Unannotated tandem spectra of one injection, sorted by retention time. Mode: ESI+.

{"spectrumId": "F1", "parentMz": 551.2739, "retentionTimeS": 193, "data": [[175.117, 100], [260.103, 96], [149.074, 88], [328.148, 52], [183.114, 51], [518.293, 50], [199.106, 48], [227.101, 48], [104.053, 45], [389.251, 43], [388.165, 43], [187.141, 40], [240.096, 36], [257.122, 35], [200.138, 33], [173.126, 32], [158.091, 29], [243.079, 27], [310.144, 23], [215.139, 23], [232.110, 22], [101.070, 20], [181.097, 19], [372.225, 17], [169.132, 16], [176.122, 16], [261.111, 16], [271.174, 16]]}

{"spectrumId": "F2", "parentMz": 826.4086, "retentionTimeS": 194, "data": [[826.406, 100], [175.120, 7], [607.346, 5], [187.145, 5], [509.208, 4], [804.910, 4], [637.708, 4], [156.113, 4], [584.103, 3], [242.153, 3], [248.002, 3], [601.709, 3], [718.355, 3], [817.403, 3], [561.749, 3], [339.164, 3], [112.084, 3], [659.768, 3], [556.203, 3], [814.409, 3], [445.144, 3], [158.097, 3], [554.524, 3], [609.670, 3], [250.045, 3], [681.890, 3], [734.311, 3], [120.004, 3]]}

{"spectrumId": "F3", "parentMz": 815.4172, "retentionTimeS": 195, "data": [[388.164, 100], [260.105, 91], [615.348, 81], [813.396, 73], [815.414, 34], [743.405, 31], [616.347, 29], [149.072, 26], [487.234, 26], [389.166, 23], [389.249, 16], [371.137, 16], [340.151, 15], [200.141, 15], [257.121, 15], [175.118, 14], [261.107, 12], [228.130, 12], [232.109, 12], [687.317, 12], [243.079, 11], [339.161, 11], [262.103, 11], [598.329, 11], [616.278, 11], [240.094, 10], [682.357, 10], [104.050, 10]]}

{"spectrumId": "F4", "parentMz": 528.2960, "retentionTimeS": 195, "data": [[216.097, 100], [105.067, 38], [237.133, 35], [181.058, 28], [522.267, 20], [199.069, 17], [113.071, 14], [195.112, 12], [254.163, 11], [212.136, 10], [175.120, 10], [188.103, 9], [225.170, 8], [523.271, 8], [185.103, 8], [514.264, 7], [238.139, 7], [158.090, 7], [350.214, 7], [194.132, 7], [140.084, 6], [114.072, 6], [343.168, 6], [425.211, 5], [504.252, 5], [426.207, 5], [154.053, 5], [159.072, 5]]}

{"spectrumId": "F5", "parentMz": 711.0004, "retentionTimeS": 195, "data": [[355.160, 100], [460.699, 72], [708.315, 57], [215.105, 52], [276.165, 43], [492.237, 27], [687.336, 25], [175.119, 23], [461.200, 23], [356.167, 23], [314.171, 23], [670.313, 23], [187.107, 23], [411.223, 20], [468.243, 20], [169.094, 19], [240.134, 19], [454.224, 18], [553.308, 17], [185.088, 17], [607.275, 17], [429.158, 15], [312.155, 15], [228.132, 14], [668.316, 14], [220.090, 13], [201.126, 13], [709.395, 13]]}

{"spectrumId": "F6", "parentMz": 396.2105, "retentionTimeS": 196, "data": [[129.102, 100], [159.111, 81], [201.106, 27], [153.101, 20], [210.159, 16], [104.053, 16], [353.219, 14], [133.032, 13], [228.171, 13], [183.148, 11], [181.133, 10], [229.099, 10], [325.223, 8], [187.108, 8], [200.175, 8], [150.056, 8], [315.203, 7], [130.103, 7], [233.097, 7], [256.163, 6], [238.152, 6], [160.115, 6], [378.148, 5], [139.121, 5], [297.192, 5], [84.082, 5], [281.100, 5], [114.090, 5]]}

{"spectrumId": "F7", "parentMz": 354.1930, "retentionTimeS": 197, "data": [[120.080, 100], [322.185, 27], [175.118, 26], [195.110, 23], [254.160, 21], [103.054, 15], [305.160, 15], [217.133, 14], [112.085, 12], [192.113, 11], [237.130, 11], [209.139, 10], [158.095, 10], [116.070, 10], [140.081, 10], [167.116, 8], [155.080, 8], [196.112, 8], [126.052, 7], [274.152, 7], [194.125, 7], [121.085, 6], [125.069, 6], [188.072, 6], [157.107, 6], [169.106, 6], [167.082, 6], [210.171, 6]]}

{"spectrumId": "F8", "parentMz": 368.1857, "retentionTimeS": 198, "data": [[110.072, 100], [288.201, 38], [253.092, 35], [175.117, 24], [143.116, 22], [277.142, 17], [201.124, 16], [136.078, 14], [158.091, 13], [111.074, 13], [213.132, 11], [235.116, 10], [116.069, 10], [289.200, 9], [271.175, 9], [278.144, 8], [157.062, 7], [235.081, 7], [165.078, 7], [202.084, 7], [294.169, 6], [156.112, 6], [93.047, 6], [112.087, 6], [164.082, 6], [138.067, 6], [236.072, 5], [301.125, 5]]}

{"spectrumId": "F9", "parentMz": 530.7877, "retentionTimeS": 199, "data": [[530.791, 100], [175.118, 27], [112.088, 26], [120.080, 21], [195.111, 17], [522.268, 16], [155.081, 12], [305.157, 12], [510.292, 12], [245.127, 10], [402.216, 10], [403.214, 9], [408.240, 8], [224.137, 8], [404.214, 8], [371.201, 8], [237.134, 8], [371.175, 7], [522.790, 7], [527.307, 7], [217.132, 7], [521.779, 7], [452.756, 7], [506.285, 6], [167.119, 6], [274.157, 6], [501.761, 6], [322.176, 6]]}

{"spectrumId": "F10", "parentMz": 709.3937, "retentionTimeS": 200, "data": [[709.390, 100], [169.095, 72], [334.176, 69], [141.102, 23], [237.123, 21], [399.233, 18], [369.258, 15], [253.168, 14], [335.179, 14], [533.804, 13], [229.123, 12], [433.269, 12], [421.205, 12], [447.774, 12], [534.305, 11], [612.859, 10], [142.103, 10], [591.320, 10], [357.179, 10], [542.808, 10], [617.853, 9], [166.084, 9], [654.450, 9], [254.110, 8], [422.211, 8], [571.426, 8], [682.440, 8], [412.266, 8]]}

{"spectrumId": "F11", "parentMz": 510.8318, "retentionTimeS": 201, "data": [[171.148, 100], [199.143, 42], [254.149, 38], [470.307, 37], [169.133, 33], [325.222, 32], [155.082, 28], [272.171, 25], [197.128, 24], [255.146, 23], [353.217, 18], [226.152, 18], [354.211, 16], [471.313, 15], [175.120, 15], [200.146, 15], [371.238, 15], [424.288, 14], [296.198, 13], [127.086, 10], [172.152, 9], [452.289, 8], [236.143, 8], [453.292, 7], [129.103, 6], [362.224, 6], [212.139, 6], [333.714, 5]]}

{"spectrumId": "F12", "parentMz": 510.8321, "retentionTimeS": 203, "data": [[171.148, 100], [199.142, 68], [197.128, 63], [254.147, 52], [155.081, 47], [169.133, 47], [255.144, 44], [175.117, 42], [470.307, 38], [272.173, 38], [371.237, 31], [325.222, 28], [333.716, 27], [226.153, 21], [296.194, 18], [212.136, 15], [452.287, 15], [353.216, 14], [172.156, 13], [127.083, 10], [129.104, 10], [354.214, 9], [140.081, 9], [256.162, 9], [424.288, 9], [84.044, 9], [308.192, 7], [200.149, 7]]}

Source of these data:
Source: Mus musculus
Acquired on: impact
Method: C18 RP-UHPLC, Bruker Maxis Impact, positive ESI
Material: caecum tissue
Health: colorectal cancer
Extract: methanol-water (1:1)
Data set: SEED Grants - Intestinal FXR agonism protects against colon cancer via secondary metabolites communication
